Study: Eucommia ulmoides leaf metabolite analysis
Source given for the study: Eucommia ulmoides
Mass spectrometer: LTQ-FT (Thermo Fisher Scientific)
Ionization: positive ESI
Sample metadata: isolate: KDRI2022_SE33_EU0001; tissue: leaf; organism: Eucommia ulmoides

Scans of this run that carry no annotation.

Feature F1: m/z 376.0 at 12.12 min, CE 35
strong (>30%): 308.0

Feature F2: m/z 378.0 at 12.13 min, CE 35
strong (>30%): 310.0

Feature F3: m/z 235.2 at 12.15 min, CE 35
strong (>30%): 86.1

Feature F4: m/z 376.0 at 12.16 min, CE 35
strong (>30%): 307.9

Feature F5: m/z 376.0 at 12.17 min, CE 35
strong (>30%): 308.0

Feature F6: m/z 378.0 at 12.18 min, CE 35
strong (>30%): 310.0

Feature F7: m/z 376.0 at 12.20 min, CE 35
strong (>30%): 308.0

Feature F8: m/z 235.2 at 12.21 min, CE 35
strong (>30%): 86.1

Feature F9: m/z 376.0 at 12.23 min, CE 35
strong (>30%): 308.0

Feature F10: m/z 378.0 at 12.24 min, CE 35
strong (>30%): 310.0

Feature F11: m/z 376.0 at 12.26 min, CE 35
strong (>30%): 308.0

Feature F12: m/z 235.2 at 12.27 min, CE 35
strong (>30%): 86.1

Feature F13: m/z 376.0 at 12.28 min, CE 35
strong (>30%): 308.0

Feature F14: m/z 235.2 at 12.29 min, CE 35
strong (>30%): 86.1

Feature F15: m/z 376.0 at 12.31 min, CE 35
strong (>30%): 308.0

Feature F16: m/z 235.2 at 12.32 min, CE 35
strong (>30%): 86.1

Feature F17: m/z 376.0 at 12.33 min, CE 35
strong (>30%): 308.0

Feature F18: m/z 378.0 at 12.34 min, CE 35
strong (>30%): 310.0

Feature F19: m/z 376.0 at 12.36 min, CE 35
strong (>30%): 308.0

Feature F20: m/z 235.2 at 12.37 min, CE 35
strong (>30%): 86.1

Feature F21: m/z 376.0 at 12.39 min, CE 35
strong (>30%): 307.9

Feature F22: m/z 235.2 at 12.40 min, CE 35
strong (>30%): 86.1

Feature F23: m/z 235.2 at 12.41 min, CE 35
strong (>30%): 86.1

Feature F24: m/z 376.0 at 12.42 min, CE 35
strong (>30%): 308.0

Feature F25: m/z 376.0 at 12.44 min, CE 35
strong (>30%): 308.0

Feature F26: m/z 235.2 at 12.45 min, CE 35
strong (>30%): 86.1

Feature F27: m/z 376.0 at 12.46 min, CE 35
strong (>30%): 308.0

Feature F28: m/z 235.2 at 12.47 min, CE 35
strong (>30%): 86.1

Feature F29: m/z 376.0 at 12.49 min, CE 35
strong (>30%): 308.0

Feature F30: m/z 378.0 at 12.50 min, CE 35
strong (>30%): 310.0

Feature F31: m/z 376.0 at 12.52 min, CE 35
strong (>30%): 308.0

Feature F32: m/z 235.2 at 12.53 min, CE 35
strong (>30%): 86.1

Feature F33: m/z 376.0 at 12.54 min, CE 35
strong (>30%): 308.0

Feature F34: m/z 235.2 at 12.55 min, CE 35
strong (>30%): 86.1

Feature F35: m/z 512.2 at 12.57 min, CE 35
strong (>30%): 332.1 350.2
medium (5-30%): 156.2 286.2 314.1 494.2

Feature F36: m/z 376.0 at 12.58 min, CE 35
strong (>30%): 308.0

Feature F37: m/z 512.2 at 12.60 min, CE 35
strong (>30%): 332.1 350.1
medium (5-30%): 156.2 286.2 314.2 494.2

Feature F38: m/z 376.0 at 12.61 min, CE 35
strong (>30%): 308.0

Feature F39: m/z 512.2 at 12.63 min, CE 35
strong (>30%): 332.2 350.1
medium (5-30%): 156.2 286.1 314.1 494.1

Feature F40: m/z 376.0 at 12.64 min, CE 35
strong (>30%): 308.0

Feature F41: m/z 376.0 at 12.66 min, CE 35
strong (>30%): 308.0

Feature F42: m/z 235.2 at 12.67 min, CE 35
strong (>30%): 86.1

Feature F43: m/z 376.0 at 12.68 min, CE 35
strong (>30%): 308.0

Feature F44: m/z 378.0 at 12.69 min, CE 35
strong (>30%): 310.0

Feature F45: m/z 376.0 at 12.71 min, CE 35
strong (>30%): 308.0

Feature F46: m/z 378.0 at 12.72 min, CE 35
strong (>30%): 310.0

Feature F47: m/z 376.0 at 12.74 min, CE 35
strong (>30%): 308.0

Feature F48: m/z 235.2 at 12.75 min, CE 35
strong (>30%): 86.1

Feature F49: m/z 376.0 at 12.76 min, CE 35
strong (>30%): 307.9

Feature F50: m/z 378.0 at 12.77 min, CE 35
strong (>30%): 310.0

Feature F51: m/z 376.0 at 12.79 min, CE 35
strong (>30%): 308.0

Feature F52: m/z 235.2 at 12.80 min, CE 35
strong (>30%): 86.1

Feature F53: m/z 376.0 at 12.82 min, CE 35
strong (>30%): 307.9

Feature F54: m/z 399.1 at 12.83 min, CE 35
strong (>30%): 203.1 325.2 369.1
medium (5-30%): 237.2 337.2 355.2 381.2

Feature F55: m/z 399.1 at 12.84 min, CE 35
strong (>30%): 203.1 325.2 369.1
medium (5-30%): 237.1 337.2 355.2 381.2
weak (<5%): 219.2

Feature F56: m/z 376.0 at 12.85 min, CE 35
strong (>30%): 308.0

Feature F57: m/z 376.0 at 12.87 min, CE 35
strong (>30%): 308.0

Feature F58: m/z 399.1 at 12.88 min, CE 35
strong (>30%): 203.1 325.1 369.1
medium (5-30%): 219.1 237.1 337.2 355.2 381.2

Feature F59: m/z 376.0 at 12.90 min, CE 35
strong (>30%): 308.0

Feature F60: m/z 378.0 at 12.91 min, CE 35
strong (>30%): 310.0

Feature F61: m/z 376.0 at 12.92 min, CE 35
strong (>30%): 307.9

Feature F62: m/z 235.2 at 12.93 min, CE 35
strong (>30%): 86.1

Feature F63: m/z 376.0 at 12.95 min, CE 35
strong (>30%): 308.0

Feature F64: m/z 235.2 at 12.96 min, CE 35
strong (>30%): 86.1

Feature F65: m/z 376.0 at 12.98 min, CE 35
strong (>30%): 308.0

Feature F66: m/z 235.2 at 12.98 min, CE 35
strong (>30%): 86.1

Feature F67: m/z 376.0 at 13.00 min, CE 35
strong (>30%): 308.0

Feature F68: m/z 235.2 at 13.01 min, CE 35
strong (>30%): 86.1

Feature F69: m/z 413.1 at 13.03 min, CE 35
strong (>30%): 233.0 395.1
medium (5-30%): 185.1 203.0 215.1 251.1 369.2

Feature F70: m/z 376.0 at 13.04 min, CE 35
strong (>30%): 308.0

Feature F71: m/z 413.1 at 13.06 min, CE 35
strong (>30%): 233.1 395.1
medium (5-30%): 185.1 203.1 215.0 251.1 369.1

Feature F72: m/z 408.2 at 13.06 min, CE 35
strong (>30%): 193.0 211.0 372.9 390.0
medium (5-30%): 175.1 354.9 372.3
weak (<5%): 337.1

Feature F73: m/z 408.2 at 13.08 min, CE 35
strong (>30%): 193.1 211.0 372.8 390.1
medium (5-30%): 175.1 337.1 354.9 372.1

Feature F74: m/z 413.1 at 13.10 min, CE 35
strong (>30%): 233.0 395.1
medium (5-30%): 185.1 203.1 215.0 251.0 369.2
